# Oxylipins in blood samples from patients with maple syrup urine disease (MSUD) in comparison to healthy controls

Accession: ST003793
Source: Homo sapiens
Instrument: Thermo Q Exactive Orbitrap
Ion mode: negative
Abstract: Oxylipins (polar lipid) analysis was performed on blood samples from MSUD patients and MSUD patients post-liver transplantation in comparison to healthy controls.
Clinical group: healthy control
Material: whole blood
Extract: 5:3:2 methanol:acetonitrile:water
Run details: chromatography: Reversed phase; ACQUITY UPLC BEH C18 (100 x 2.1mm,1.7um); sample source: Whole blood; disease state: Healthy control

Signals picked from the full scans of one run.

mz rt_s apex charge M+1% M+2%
243.062 42 4.6e5 - - -
539.139 42 4.6e5 - - -
166.038 42 3.6e5 - - -
286.925 42 3.5e5 - - -
288.922 42 3.3e5 - - -
364.895 42 3.1e5 - - -
204.994 42 2.9e5 - - -
224.979 42 2.9e5 - - -
266.922 42 2.8e5 - - -
183.962 42 2.8e5 - - -
180.999 42 2.4e5 - - -
173.092 42 2.2e5 - - -
329.061 42 2.1e5 - - -
242.079 42 1.9e5 - - -
203.103 42 1.7e5 - - -
305.046 42 5.2e5 - - -
277.051 42 5.0e5 - - -
304.896 42 3.2e5 - - -
190.054 42 2.4e5 - - -
258.075 42 2.1e5 - - -
125.017 42 1.8e5 - - -
160.060 42 1.6e5 - - -
105.018 43 4.2e5 - - -
157.036 43 4.0e5 - - -
347.103 43 3.3e5 - - -
188.985 43 1.9e5 - - -
289.070 43 1.8e5 - - -
292.073 43 1.7e5 - - -
214.048 43 5.1e5 - - -
117.927 43 5.0e5 - - -
191.055 43 4.5e5 - - -
185.021 43 2.9e5 - - -
176.858 43 2.8e5 - - -
175.035 43 2.7e5 - - -
279.039 43 2.6e5 - - -
164.835 43 2.4e5 - - -
102.055 43 1.9e5 - - -
320.870 43 1.4e5 - - -
281.055 43 1.3e5 - - -
232.082 43 1.1e5 - - -
168.017 43 4.3e5 - - -
244.835 43 4.1e5 - - -
318.077 43 4.0e5 - - -
236.077 43 3.7e5 - - -
174.860 43 3.1e5 - - -
119.898 43 2.7e5 - - -
177.859 43 2.7e5 - - -
115.919 43 2.1e5 - - -
210.848 43 2.1e5 - - -
130.943 43 1.6e5 - - -
288.084 43 1.3e5 - - -
180.859 44 5.0e5 - - -
422.970 44 3.7e5 - - -
320.765 44 3.5e5 - - -
178.858 44 3.3e5 - - -
230.857 44 2.4e5 - - -
491.860 44 2.3e5 - - -
496.903 44 2.2e5 - - -
212.849 44 2.2e5 - - -
419.925 44 2.1e5 - - -
193.034 44 1.8e5 - - -
477.883 44 1.8e5 - - -
541.136 44 1.8e5 - - -
493.857 44 1.7e5 - - -
326.110 44 1.7e5 - - -
182.861 44 1.7e5 - - -
362.051 44 1.6e5 - - -
376.840 44 1.5e5 - - -
138.055 44 1.5e5 - - -
322.762 44 1.4e5 - - -
478.931 44 1.4e5 - - -
209.030 44 1.3e5 - - -
403.950 44 1.2e5 - - -
388.995 44 1.2e5 - - -
214.851 44 1.1e5 - - -
172.898 44 4.9e5 - - -
401.954 44 4.5e5 - - -
226.996 44 3.8e5 - - -
151.889 44 2.7e5 - - -
475.886 44 2.6e5 - - -
246.832 44 2.6e5 - - -
213.016 44 2.2e5 - - -
687.058 44 2.2e5 - - -
155.864 44 2.1e5 - - -
326.065 44 2.1e5 - - -
419.988 44 2.0e5 - - -
162.066 44 1.6e5 - - -
354.000 44 1.5e5 - - -
360.867 44 1.4e5 - - -
347.022 44 1.3e5 - - -
480.929 44 1.2e5 - - -
453.904 44 3.4e5 - - -
153.867 44 3.2e5 - - -
385.957 44 2.4e5 - - -
121.039 44 1.9e5 - - -
677.086 44 1.7e5 - - -
527.103 44 1.7e5 - - -
260.026 44 1.6e5 - - -
332.955 44 1.3e5 - - -
169.993 44 1.2e5 - - -
